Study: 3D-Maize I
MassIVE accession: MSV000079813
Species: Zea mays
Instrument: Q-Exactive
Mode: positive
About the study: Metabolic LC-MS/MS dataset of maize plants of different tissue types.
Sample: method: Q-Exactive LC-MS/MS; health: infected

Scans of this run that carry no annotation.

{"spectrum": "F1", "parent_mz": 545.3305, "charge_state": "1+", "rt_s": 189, "MZ": [85.0296, 201.0568, 295.0633, 349.0747, 353.0692, 379.0865, 383.2803, 391.0872, 409.0989, 481.1202, 511.1313, 545.3295], "height": [1, 1, 1, 1, 1, 1, 1, 2, 1, 1, 2, 100]}

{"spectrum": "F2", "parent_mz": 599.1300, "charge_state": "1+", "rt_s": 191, "MZ": [85.0298, 114.0936, 121.0664, 123.0454, 125.0608, 177.0561, 184.0759, 186.1204, 191.0742, 192.0810, 209.0840, 287.0587, 299.0609, 321.0417, 329.0669, 333.0362, 349.0338, 351.0535, 381.0628, 416.9977, 435.0764, 437.0918, 438.4874, 453.0801, 454.0883, 456.5244, 459.7855, 599.1353], "height": [22, 7, 6, 6, 6, 8, 7, 6, 6, 6, 26, 10, 23, 24, 15, 52, 11, 23, 9, 6, 35, 9, 6, 100, 9, 6, 6, 100]}

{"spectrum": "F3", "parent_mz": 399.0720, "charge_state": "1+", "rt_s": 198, "MZ": [81.0710, 85.0296, 88.0519, 93.0714, 101.0608, 121.0664, 123.1180, 123.1275, 126.9975, 127.0406, 129.0559, 147.0666, 149.0613, 154.0163, 167.0722, 173.1356, 181.0882, 191.1450, 193.0880, 202.1093, 311.0548, 312.0632, 337.0706, 337.2081, 338.0740, 383.1589, 393.8655, 399.0711], "height": [3, 3, 2, 2, 3, 2, 3, 2, 2, 3, 3, 2, 4, 2, 4, 2, 5, 3, 3, 4, 49, 9, 83, 2, 23, 2, 2, 100]}

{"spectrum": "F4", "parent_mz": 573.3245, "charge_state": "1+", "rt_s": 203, "MZ": [81.0710, 85.0294, 89.0608, 95.0869, 109.0299, 119.8991, 119.9175, 127.0401, 148.0774, 173.8699, 313.0754, 323.0948, 343.1785, 365.0695, 393.2625, 411.0729, 414.6648, 527.3281, 573.3246], "height": [2, 3, 2, 3, 7, 2, 2, 4, 2, 2, 2, 7, 4, 3, 4, 3, 2, 3, 100]}

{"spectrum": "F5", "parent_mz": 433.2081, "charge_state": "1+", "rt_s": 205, "MZ": [81.0710, 83.0505, 85.0297, 87.0453, 89.0609, 101.0608, 111.0444, 113.0612, 121.1017, 123.1186, 127.0408, 127.0771, 129.0564, 145.0520, 147.1181, 155.0702, 156.0737, 173.0809, 202.1094, 217.1069, 313.0747, 353.0695, 379.0899, 384.0251, 389.1869, 390.1865, 397.0950, 433.2073], "height": [2, 7, 2, 3, 2, 2, 16, 2, 1, 3, 1, 6, 5, 2, 1, 100, 11, 19, 3, 14, 2, 3, 6, 1, 8, 1, 4, 40]}

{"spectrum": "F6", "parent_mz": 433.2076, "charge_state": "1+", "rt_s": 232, "MZ": [81.0711, 83.0506, 83.0869, 85.0297, 87.0456, 89.0608, 97.0296, 101.0610, 107.0867, 109.0298, 111.0457, 113.0606, 119.0868, 123.1182, 127.0408, 127.0771, 129.0560, 135.1176, 155.0702, 156.0739, 173.0809, 217.1105, 218.1127, 261.1379, 331.0869, 389.1864, 390.1888, 433.2070], "height": [2, 7, 4, 2, 2, 2, 2, 2, 2, 2, 12, 2, 3, 2, 4, 6, 2, 1, 100, 11, 20, 16, 2, 2, 7, 7, 2, 37]}

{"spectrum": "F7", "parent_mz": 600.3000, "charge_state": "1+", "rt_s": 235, "MZ": [81.0706, 95.0870, 107.0867, 114.0386, 119.0867, 133.1026, 168.0838, 173.1338, 209.1567, 231.0462, 264.1465, 270.1026, 271.1128, 275.2002, 281.1475, 282.1518, 283.1596, 350.2137, 368.2243, 369.2334, 384.1707, 385.1776, 453.1846, 453.2415, 454.2451, 455.2472, 525.2717, 600.3042], "height": [13, 7, 3, 6, 3, 3, 16, 3, 8, 6, 8, 19, 6, 10, 3, 47, 10, 13, 15, 3, 29, 15, 4, 100, 35, 6, 7, 7]}

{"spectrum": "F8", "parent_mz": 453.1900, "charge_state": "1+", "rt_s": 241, "MZ": [81.0713, 101.0612, 119.9452, 181.1233, 192.9404, 266.1699, 304.0414, 317.0535, 413.2719, 453.1879], "height": [2, 2, 1, 2, 1, 2, 2, 8, 2, 100]}

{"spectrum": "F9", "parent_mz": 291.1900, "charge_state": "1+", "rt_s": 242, "MZ": [81.0711, 83.0867, 87.0446, 93.0711, 95.0866, 101.0600, 105.0714, 107.0869, 109.0662, 111.0820, 113.0600, 114.0648, 123.0821, 123.1180, 133.1024, 135.0819, 145.1030, 149.0978, 151.0754, 163.1126, 172.0968, 173.1016, 186.1126, 187.1175, 189.1301, 197.1192, 207.1411, 233.1566], "height": [4, 2, 54, 2, 2, 15, 2, 2, 4, 8, 100, 5, 6, 3, 2, 2, 5, 2, 16, 2, 31, 2, 25, 2, 6, 4, 11, 4]}

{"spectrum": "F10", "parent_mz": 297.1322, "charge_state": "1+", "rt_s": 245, "MZ": [81.0345, 81.0711, 83.0504, 83.0866, 87.0454, 93.0708, 95.0866, 105.0712, 107.0868, 111.0453, 119.0870, 121.1026, 123.0818, 123.1181, 133.0649, 134.0683, 145.1020, 151.0769, 159.0827, 225.1113, 232.9313, 250.9423, 251.1286, 263.0786, 279.2350, 297.1308], "height": [2, 2, 1, 2, 2, 2, 1, 2, 4, 2, 1, 2, 2, 2, 100, 13, 1, 2, 5, 2, 7, 5, 2, 1, 1, 64]}

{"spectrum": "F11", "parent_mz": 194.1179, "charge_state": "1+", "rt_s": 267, "MZ": [81.0712, 89.0611, 93.0716, 95.0505, 95.0870, 107.0509, 107.0872, 109.1030, 109.9592, 113.9641, 119.0869, 121.1029, 131.9764, 133.1024, 135.0461, 135.1188, 136.0493, 136.1219, 145.0305, 149.1339, 149.9637, 150.0571, 170.9753, 177.0576, 177.1292, 177.1669, 178.0529, 194.1208], "height": [1, 2, 2, 1, 2, 4, 2, 2, 3, 5, 1, 3, 3, 1, 51, 6, 5, 1, 2, 1, 2, 7, 1, 3, 1, 2, 10, 100]}

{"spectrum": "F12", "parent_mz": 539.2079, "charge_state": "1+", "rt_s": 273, "MZ": [79.9968, 85.0015, 129.8918, 273.1258, 301.8098, 449.0051, 513.7216, 539.2089], "height": [4, 4, 6, 4, 4, 4, 4, 100]}

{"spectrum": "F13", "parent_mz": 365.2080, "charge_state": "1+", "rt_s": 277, "MZ": [81.0711, 112.0087, 123.1181, 237.1127, 237.9793, 323.9269, 358.9576, 365.2082], "height": [13, 3, 6, 5, 4, 4, 3, 100]}

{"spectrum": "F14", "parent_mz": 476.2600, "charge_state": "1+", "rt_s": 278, "MZ": [81.0341, 83.0505, 105.0712, 107.0868, 111.0457, 123.0821, 129.0549, 133.0648, 134.0682, 151.0753, 279.1223, 297.1329, 298.1362], "height": [5, 3, 2, 2, 3, 2, 4, 100, 13, 4, 8, 36, 7]}

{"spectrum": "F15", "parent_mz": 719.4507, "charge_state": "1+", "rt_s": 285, "MZ": [184.0760, 197.8990, 204.1134, 247.1345, 256.1414, 397.2419, 463.2906, 475.2893, 493.2985, 507.3180, 621.4895, 689.4469, 719.4502], "height": [14, 2, 4, 11, 3, 10, 10, 4, 11, 5, 3, 4, 100]}

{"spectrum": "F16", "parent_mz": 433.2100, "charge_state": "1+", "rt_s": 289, "MZ": [81.0711, 83.0506, 93.0711, 101.0610, 107.0872, 109.0664, 111.0458, 113.0607, 119.0872, 121.1015, 123.1182, 127.0767, 129.0563, 133.0651, 134.0682, 135.0823, 145.1024, 155.0703, 156.0760, 157.1024, 167.1082, 173.0814, 174.0856, 217.1071, 233.1568, 389.1887, 412.1314, 433.2070], "height": [2, 9, 3, 2, 6, 7, 16, 2, 7, 8, 2, 2, 6, 19, 8, 5, 2, 100, 10, 2, 4, 23, 2, 14, 2, 6, 6, 38]}

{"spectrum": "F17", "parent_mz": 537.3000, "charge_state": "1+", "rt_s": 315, "MZ": [81.0711, 89.0609, 95.0867, 109.0297, 109.1025, 119.0870, 123.1179, 185.0447, 203.0556, 239.2388, 259.0819, 313.2776, 447.3546, 537.3043], "height": [2, 1, 1, 1, 1, 1, 1, 1, 1, 1, 1, 1, 1, 100]}

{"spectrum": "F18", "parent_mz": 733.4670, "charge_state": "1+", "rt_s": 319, "MZ": [81.0712, 86.0978, 89.0610, 95.0866, 125.0014, 134.9820, 137.0584, 184.0733, 185.0793, 191.1075, 204.1123, 205.1179, 247.1340, 257.1545, 277.1841, 301.1780, 341.2153, 397.2395, 421.2328, 423.2563, 489.3047, 491.3240, 521.3239, 537.3280, 538.3292, 621.4957, 622.4954, 733.4658], "height": [4, 6, 4, 2, 2, 7, 7, 75, 4, 4, 21, 2, 5, 4, 4, 12, 4, 2, 10, 4, 2, 4, 9, 6, 3, 6, 2, 100]}

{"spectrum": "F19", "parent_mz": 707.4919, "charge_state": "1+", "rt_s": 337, "MZ": [79.0546, 81.0706, 86.0970, 93.0700, 95.0859, 104.1073, 107.0857, 109.1013, 119.0855, 124.9999, 134.9819, 135.1173, 163.1119, 181.1223, 184.0734, 185.0767, 528.4285, 575.5068, 577.5106, 578.5182, 595.4730, 596.4738, 597.4863, 707.4917], "height": [1, 1, 5, 1, 2, 1, 1, 1, 1, 2, 4, 1, 1, 1, 57, 2, 1, 1, 1, 1, 1, 1, 3, 100]}

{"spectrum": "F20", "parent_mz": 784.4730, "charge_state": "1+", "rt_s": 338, "MZ": [81.0704, 86.0969, 93.0703, 95.0859, 111.0443, 121.1013, 124.9999, 135.1168, 137.0597, 138.0630, 147.1168, 175.1115, 184.0733, 185.0768, 186.0776, 203.1793, 231.1743, 249.1846, 277.1795, 278.1828, 295.1901, 296.1931, 320.2217, 611.4302, 612.4338, 643.4564, 644.4600], "height": [2, 10, 1, 1, 2, 1, 6, 1, 12, 1, 1, 1, 100, 6, 1, 2, 3, 3, 13, 3, 5, 1, 1, 7, 4, 6, 3]}

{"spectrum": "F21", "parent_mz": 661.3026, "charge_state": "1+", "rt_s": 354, "MZ": [163.1117, 181.1225, 327.0778, 383.1405, 439.2032, 459.2162, 460.2205, 461.2299, 473.2335, 474.2363, 475.2404, 487.2496, 488.2527, 495.2657, 503.2421, 515.2441, 516.2474, 517.2538, 547.2700, 548.2740, 551.3284, 575.2650, 576.2684, 577.2727, 601.2803, 602.2836, 607.3906, 661.3022], "height": [4, 2, 19, 41, 60, 24, 15, 6, 47, 20, 3, 20, 10, 100, 3, 26, 12, 2, 10, 5, 55, 45, 25, 4, 7, 4, 35, 41]}

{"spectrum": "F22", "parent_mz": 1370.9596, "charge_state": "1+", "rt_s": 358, "MZ": [327.0777, 383.1405, 384.1435, 439.2032, 440.2064, 495.2657, 496.2690, 497.2724, 551.3283, 552.3318, 553.3342, 607.3910, 608.3942, 609.3984, 663.4533, 664.4566, 665.4613, 708.5111, 709.5146], "height": [4, 17, 3, 46, 11, 100, 30, 2, 53, 18, 2, 48, 20, 2, 74, 33, 4, 7, 4]}

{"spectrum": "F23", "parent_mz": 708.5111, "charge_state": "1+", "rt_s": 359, "MZ": [327.0779, 328.0811, 383.1406, 384.1442, 385.1454, 439.2032, 440.2065, 441.2093, 495.2659, 496.2692, 497.2723, 551.3286, 552.3320, 553.3342, 607.3910, 608.3945, 609.3976, 663.4534, 664.4570, 665.4604], "height": [13, 3, 34, 10, 1, 62, 22, 3, 100, 43, 6, 47, 24, 4, 52, 28, 6, 39, 25, 5]}

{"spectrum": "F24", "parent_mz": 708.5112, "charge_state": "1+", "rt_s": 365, "MZ": [134.9818, 184.0733, 327.0777, 328.0806, 383.1405, 384.1437, 439.2031, 440.2064, 441.2083, 495.2657, 496.2692, 497.2719, 551.3284, 552.3317, 553.3360, 597.4852, 607.3911, 608.3943, 609.3983, 663.4533, 664.4572, 665.4613], "height": [2, 3, 11, 2, 28, 8, 52, 17, 2, 100, 41, 5, 54, 27, 4, 1, 53, 28, 5, 43, 27, 5]}

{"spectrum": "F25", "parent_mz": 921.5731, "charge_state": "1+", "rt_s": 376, "MZ": [100.1135, 146.0940, 286.7082, 409.2071, 450.2123, 451.2146, 497.2550, 498.2605, 522.2374, 549.2244, 550.2261, 554.2634, 555.2686, 570.2971, 571.3007, 581.2398, 582.2456, 583.2638, 589.8190, 599.2651, 600.2568, 625.2784, 626.2776, 642.2849, 643.2742, 644.2863, 860.5463, 921.5818], "height": [8, 7, 4, 6, 9, 6, 100, 43, 9, 20, 6, 7, 16, 25, 15, 82, 70, 18, 5, 26, 5, 19, 9, 15, 40, 6, 5, 16]}

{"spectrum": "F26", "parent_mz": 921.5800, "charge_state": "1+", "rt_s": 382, "MZ": [450.2115, 483.2432, 497.2543, 498.2581, 522.2330, 523.2387, 549.2245, 550.2335, 554.2559, 555.2691, 570.2927, 571.2975, 581.2371, 582.2591, 583.2558, 584.2656, 599.2635, 625.2783, 626.2764, 641.2994, 642.2787, 643.2766, 644.2846, 860.5464, 861.5655, 903.5707, 904.5729, 921.5828], "height": [14, 7, 88, 31, 7, 8, 17, 6, 11, 15, 16, 6, 100, 74, 28, 7, 16, 19, 7, 8, 28, 31, 6, 6, 8, 7, 7, 23]}

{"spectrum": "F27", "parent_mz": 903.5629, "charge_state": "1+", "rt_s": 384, "MZ": [89.0608, 120.9968, 128.1189, 184.0749, 305.9737, 409.2068, 450.2091, 495.2441, 522.2324, 523.2407, 549.2232, 550.2263, 551.2250, 552.2383, 554.2591, 555.2682, 565.2481, 581.2384, 582.2441, 583.2524, 584.2665, 593.2507, 625.2664, 626.2778, 627.9253, 739.8811, 861.5645], "height": [7, 9, 6, 5, 6, 6, 10, 7, 10, 11, 20, 11, 14, 8, 6, 20, 13, 100, 60, 65, 8, 8, 55, 8, 6, 5, 8]}

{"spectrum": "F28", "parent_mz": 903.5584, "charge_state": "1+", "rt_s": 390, "MZ": [111.0931, 126.1029, 128.0836, 128.1200, 409.2025, 423.2238, 450.2036, 451.2188, 481.2314, 482.2382, 521.2285, 522.2209, 523.2384, 549.2115, 550.2197, 551.2360, 554.2521, 581.2396, 582.2439, 583.2529, 584.2692, 593.2518, 625.2666, 626.2690, 860.5399, 861.5508, 872.5599, 903.5587], "height": [4, 8, 6, 4, 7, 5, 10, 5, 6, 4, 7, 10, 7, 20, 14, 4, 8, 100, 59, 23, 4, 5, 15, 7, 7, 12, 4, 9]}

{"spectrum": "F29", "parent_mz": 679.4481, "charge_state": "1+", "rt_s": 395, "MZ": [95.0869, 184.0736, 327.0839, 339.0843, 381.1328, 382.1347, 383.1387, 395.1498, 437.1876, 438.1980, 439.2031, 440.2061, 493.2493, 494.2555, 495.2650, 496.2790, 511.2602, 549.3126, 550.3167, 551.3265, 567.3351, 601.4791, 605.3752, 606.3779, 607.3896, 661.4366, 662.4416, 663.4509], "height": [12, 51, 18, 19, 24, 10, 29, 16, 70, 16, 51, 17, 89, 36, 53, 13, 17, 100, 50, 29, 11, 17, 70, 39, 23, 70, 42, 18]}

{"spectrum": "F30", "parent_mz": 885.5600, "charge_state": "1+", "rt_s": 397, "MZ": [75.9990, 260.8481, 377.2335, 400.6905, 474.2128, 474.7338, 475.2211, 519.2480, 520.2534, 535.2416, 547.2338, 548.2367, 549.2490, 575.2368, 579.2594, 580.2697, 606.2578, 607.2546, 608.2587, 609.2671, 614.5363, 650.0262, 690.9144, 857.5736, 885.5655], "height": [2, 2, 2, 2, 3, 2, 10, 10, 4, 4, 100, 51, 21, 4, 15, 8, 14, 82, 53, 24, 2, 2, 3, 3, 10]}

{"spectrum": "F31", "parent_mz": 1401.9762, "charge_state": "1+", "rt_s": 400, "MZ": [459.2162, 460.2339, 461.2408, 491.2487, 492.2574, 519.2488, 520.2556, 533.1805, 533.2542, 534.2572, 535.2675, 592.2677, 593.1872, 593.2749, 594.2784, 595.2961, 871.5729, 872.5747, 873.5967], "height": [8, 5, 5, 1, 3, 1, 1, 4, 84, 25, 2, 31, 3, 100, 31, 1, 72, 43, 6]}

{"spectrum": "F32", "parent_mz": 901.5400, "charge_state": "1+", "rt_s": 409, "MZ": [81.0717, 82.0017, 83.0867, 151.0998, 200.9442, 214.8396, 329.2512, 533.2603, 535.2441, 536.2437, 547.2416, 548.2441, 549.2250, 550.2249, 562.2305, 563.2271, 564.2323, 581.2364, 591.2419, 595.2611, 605.2481, 621.2435, 622.2412, 623.2480, 624.2530, 625.2721, 659.5391], "height": [4, 3, 4, 6, 4, 4, 6, 5, 17, 6, 8, 14, 15, 6, 7, 87, 39, 35, 7, 14, 15, 9, 40, 100, 36, 9, 19]}

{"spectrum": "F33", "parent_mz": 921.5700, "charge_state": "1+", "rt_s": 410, "MZ": [409.2076, 450.2102, 497.2553, 498.2598, 499.2407, 522.2380, 549.2148, 550.2288, 554.2477, 555.2675, 570.2935, 572.2859, 581.2373, 582.2440, 583.2532, 584.2557, 599.2613, 600.2647, 625.2726, 642.2684, 643.2765, 644.2842, 645.2602, 718.7249, 860.5523, 861.5722, 904.5742, 921.5775], "height": [11, 12, 100, 47, 8, 21, 19, 8, 9, 7, 22, 7, 88, 60, 44, 8, 31, 7, 12, 36, 40, 20, 7, 8, 8, 8, 11, 12]}

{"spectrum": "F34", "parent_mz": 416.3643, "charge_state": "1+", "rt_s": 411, "MZ": [83.0861, 95.0860, 107.0494, 122.0729, 123.0811, 135.0806, 138.0677, 150.0676, 151.0754, 152.0802, 163.0753, 164.0833, 165.0901, 177.0910, 178.0951, 191.1066, 192.1101, 205.1226, 206.1274, 373.3089, 416.3647], "height": [1, 1, 1, 3, 2, 2, 1, 24, 100, 14, 2, 5, 1, 4, 1, 27, 5, 2, 1, 1, 71]}

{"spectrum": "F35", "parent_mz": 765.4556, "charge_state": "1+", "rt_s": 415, "MZ": [81.0705, 83.0869, 93.0712, 95.0862, 97.1027, 107.0870, 109.1024, 115.0378, 121.1028, 151.0774, 176.9950, 195.0030, 196.0066, 571.4844, 577.5155, 593.4547, 594.4557, 595.4745], "height": [3, 2, 2, 4, 3, 2, 2, 1, 2, 5, 4, 100, 4, 2, 4, 10, 4, 1]}

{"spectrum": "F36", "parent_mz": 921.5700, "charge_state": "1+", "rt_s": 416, "MZ": [450.2112, 451.2120, 481.2315, 497.2547, 498.2678, 522.2361, 549.2225, 550.2253, 551.2261, 554.2638, 555.2704, 569.2234, 570.2945, 571.3039, 581.2393, 582.2439, 583.2526, 584.2671, 599.2545, 600.2644, 625.2703, 626.2811, 642.2805, 643.2794, 644.2892, 861.5654, 903.5743, 921.5729], "height": [16, 6, 6, 100, 24, 16, 21, 8, 6, 14, 24, 6, 19, 7, 91, 67, 27, 7, 26, 6, 28, 6, 22, 29, 18, 6, 6, 30]}

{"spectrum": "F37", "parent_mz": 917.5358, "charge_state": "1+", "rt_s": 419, "MZ": [83.0867, 97.1025, 461.2010, 478.2094, 489.2006, 533.2169, 534.2335, 550.2219, 551.2345, 561.2134, 562.2142, 564.2064, 579.2236, 580.2265, 581.2483, 593.2396, 594.2540, 609.2472, 621.2350, 622.2397, 623.2509, 638.2376, 639.2438, 640.2474, 641.2611, 885.5647, 890.5800, 899.5447], "height": [3, 6, 2, 6, 3, 11, 6, 4, 3, 22, 15, 3, 100, 41, 6, 11, 7, 3, 33, 15, 3, 18, 74, 31, 3, 2, 2, 2]}

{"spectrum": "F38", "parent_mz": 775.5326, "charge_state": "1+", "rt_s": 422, "MZ": [79.0555, 81.0711, 85.0297, 86.0980, 91.0402, 93.0711, 95.0873, 97.0298, 109.1026, 117.0926, 121.1025, 184.0764, 281.2509, 313.2776, 335.2624, 355.0736, 497.3075, 498.3218, 519.2925, 520.3062, 550.8920, 594.2268, 636.5341, 775.5315], "height": [4, 4, 4, 2, 3, 3, 9, 2, 3, 2, 3, 12, 4, 3, 3, 2, 17, 3, 30, 11, 2, 2, 2, 100]}

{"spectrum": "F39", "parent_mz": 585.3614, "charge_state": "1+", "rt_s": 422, "MZ": [81.0710, 83.0866, 95.0866, 97.1026, 109.1022, 121.1027, 199.1358, 218.2713, 263.2010, 281.1021, 281.2525, 295.1743, 311.2203, 311.2995, 312.1765, 312.2995, 313.1462, 313.1805, 314.1841, 345.1149, 345.1527, 346.1554, 347.1561, 374.1857, 585.3631], "height": [3, 2, 3, 2, 6, 2, 9, 2, 6, 2, 10, 3, 2, 7, 7, 3, 6, 100, 19, 5, 95, 22, 7, 2, 20]}

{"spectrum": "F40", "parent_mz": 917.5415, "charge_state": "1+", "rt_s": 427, "MZ": [83.0867, 450.2113, 478.2083, 489.2008, 533.2316, 549.2214, 551.2391, 561.2122, 562.2156, 564.2087, 575.2736, 579.1386, 579.2237, 580.2264, 581.2399, 593.2391, 594.2484, 609.2410, 621.2346, 622.2523, 623.2477, 624.2293, 638.2361, 639.2443, 640.2485, 641.2686, 889.5583, 890.5623], "height": [3, 2, 8, 3, 6, 2, 8, 22, 10, 2, 3, 5, 100, 44, 6, 12, 3, 3, 17, 5, 3, 2, 15, 79, 31, 8, 2, 2]}

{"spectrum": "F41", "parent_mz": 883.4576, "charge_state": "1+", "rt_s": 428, "MZ": [77.0515, 81.0712, 85.1022, 115.9503, 184.0750, 198.9671, 201.8605, 270.9852, 286.9825, 288.9992, 323.2011, 326.4021, 329.0280, 330.0357, 345.0256, 416.8427, 452.3708, 453.3683, 519.2469, 547.2344, 548.2432, 579.2666, 605.2365, 606.2421, 607.2545, 715.1909, 883.4588], "height": [2, 2, 2, 2, 4, 4, 2, 26, 3, 4, 11, 2, 37, 3, 2, 2, 10, 15, 4, 84, 3, 13, 80, 34, 66, 3, 100]}

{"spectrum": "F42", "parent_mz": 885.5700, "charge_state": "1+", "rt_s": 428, "MZ": [270.9894, 271.9930, 325.2138, 329.0281, 350.0996, 447.2237, 466.2532, 473.2006, 474.2119, 475.2081, 476.2229, 519.2386, 520.2523, 531.2463, 547.2338, 548.2369, 549.2456, 579.2654, 580.2728, 591.2678, 605.2355, 606.2460, 607.2538, 608.2589, 609.2682, 857.5686, 858.5716], "height": [2, 1, 2, 8, 1, 2, 1, 2, 2, 8, 1, 10, 5, 1, 100, 38, 15, 13, 5, 4, 10, 23, 75, 39, 16, 2, 2]}

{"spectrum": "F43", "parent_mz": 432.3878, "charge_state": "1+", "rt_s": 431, "MZ": [81.0710, 83.0868, 85.1027, 95.0870, 97.1023, 101.0609, 111.0454, 111.1186, 121.0663, 136.0900, 137.0969, 150.1009, 155.0723, 163.1143, 164.0832, 165.0909, 166.0945, 167.0730, 167.0999, 173.0829, 178.0964, 205.1224, 206.1259, 207.1307, 217.1097, 389.1856, 432.3872], "height": [1, 2, 1, 1, 2, 1, 3, 1, 1, 4, 2, 1, 17, 1, 34, 100, 64, 5, 11, 3, 1, 7, 8, 2, 3, 1, 50]}

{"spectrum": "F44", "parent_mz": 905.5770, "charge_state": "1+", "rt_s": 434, "MZ": [129.9910, 228.2737, 359.0408, 450.9529, 474.2466, 493.2284, 494.2305, 507.2395, 549.2572, 553.2224, 554.2433, 567.2597, 568.2632, 576.2757, 582.2512, 583.2528, 584.2405, 595.2764, 601.7932, 626.2725, 627.2814, 628.2842, 629.2435, 653.0164, 653.4369, 662.3066, 839.5072, 905.5779], "height": [3, 3, 3, 4, 5, 10, 3, 3, 5, 63, 4, 82, 35, 5, 14, 15, 6, 4, 3, 51, 100, 40, 4, 3, 4, 4, 5, 69]}

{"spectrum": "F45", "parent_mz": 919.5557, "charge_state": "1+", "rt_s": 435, "MZ": [83.0866, 225.1422, 239.1578, 267.1490, 268.1533, 270.1386, 285.1643, 286.1639, 311.2944, 339.1744, 465.1957, 466.2068, 538.2305, 570.2557, 581.2532, 591.2453, 597.2435, 598.2386, 599.2495, 600.2617, 609.2441, 610.2542, 623.2477, 624.2647, 641.2604, 642.2635, 643.2734, 901.5668], "height": [4, 9, 4, 75, 14, 2, 13, 2, 5, 3, 3, 3, 9, 7, 10, 2, 12, 23, 17, 3, 12, 3, 15, 8, 100, 41, 4, 2]}

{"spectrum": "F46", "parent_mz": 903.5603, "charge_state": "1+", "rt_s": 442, "MZ": [450.2047, 459.2172, 460.2323, 473.2331, 474.2385, 487.2494, 488.2646, 515.2443, 516.2452, 521.2292, 522.2367, 547.2735, 549.2147, 550.2201, 551.2332, 565.2446, 566.2487, 575.2655, 576.2693, 581.2391, 582.2440, 583.2515, 624.2536, 625.2634, 626.2676, 661.3023, 662.3053, 860.5566], "height": [14, 21, 14, 45, 14, 17, 9, 31, 14, 8, 11, 13, 21, 17, 8, 35, 11, 70, 32, 100, 67, 20, 23, 45, 20, 42, 22, 9]}

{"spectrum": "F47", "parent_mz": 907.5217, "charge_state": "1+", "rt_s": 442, "MZ": [441.2005, 467.1833, 468.1845, 469.1945, 470.1917, 495.1668, 496.1700, 497.1678, 498.1827, 513.2205, 525.2304, 541.2092, 542.2123, 553.2212, 554.2242, 569.2029, 570.2061, 571.2058, 596.2017, 597.1968, 598.1983, 599.2131, 601.2408, 628.2159, 629.1253, 629.2212, 630.2223, 631.2217], "height": [6, 5, 4, 5, 2, 37, 34, 19, 3, 6, 5, 20, 12, 32, 15, 100, 56, 15, 7, 19, 8, 4, 5, 65, 3, 90, 45, 10]}

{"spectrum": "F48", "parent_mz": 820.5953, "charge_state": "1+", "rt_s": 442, "MZ": [81.0710, 84.9761, 95.0869, 141.8350, 184.0750, 302.8656, 311.3017, 315.8902, 367.2249, 510.3114, 691.1000, 803.6006, 804.6145, 820.5905], "height": [1, 1, 2, 1, 2, 1, 1, 1, 1, 2, 1, 2, 1, 100]}

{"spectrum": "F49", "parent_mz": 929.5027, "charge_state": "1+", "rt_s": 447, "MZ": [184.0748, 332.3181, 454.3542, 548.3388, 574.1819, 575.1885, 576.1913, 577.1972, 578.1839, 591.1859, 592.1979, 593.2020, 606.2214, 618.1885, 619.1805, 620.1891, 621.1838, 643.5551, 650.2129, 651.2065, 652.2086, 653.2156, 729.3691, 762.7002, 763.3989, 792.5942, 793.5989, 794.6177], "height": [2, 2, 2, 2, 75, 100, 39, 14, 6, 29, 11, 8, 2, 3, 14, 4, 2, 2, 2, 54, 25, 4, 2, 2, 2, 18, 18, 8]}

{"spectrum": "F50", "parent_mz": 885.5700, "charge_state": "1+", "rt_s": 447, "MZ": [198.9675, 270.9907, 329.0276, 447.2218, 459.2243, 473.1978, 474.2091, 475.2228, 519.2410, 520.2511, 533.2654, 534.2694, 547.1170, 547.2339, 548.2371, 549.2448, 575.2420, 579.2608, 580.2762, 591.2658, 593.2835, 605.2495, 606.2448, 607.2546, 608.2585, 609.2751, 857.5678, 858.5837], "height": [2, 4, 10, 2, 2, 2, 4, 11, 13, 5, 6, 2, 3, 100, 40, 9, 2, 11, 6, 2, 5, 5, 20, 82, 44, 7, 4, 2]}

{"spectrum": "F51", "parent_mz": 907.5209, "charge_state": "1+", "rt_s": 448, "MZ": [441.1921, 442.1965, 467.1799, 468.1763, 469.1821, 470.1967, 495.1661, 496.1698, 497.1680, 498.1874, 525.2357, 539.2536, 541.2071, 542.2092, 553.2216, 554.2266, 569.2032, 570.2054, 571.2031, 596.2014, 597.1978, 598.1981, 601.2411, 628.1158, 628.2168, 629.2213, 630.2208, 631.2230], "height": [5, 2, 4, 5, 5, 3, 37, 33, 17, 4, 3, 2, 17, 10, 35, 12, 100, 51, 14, 4, 21, 14, 5, 3, 73, 93, 52, 11]}
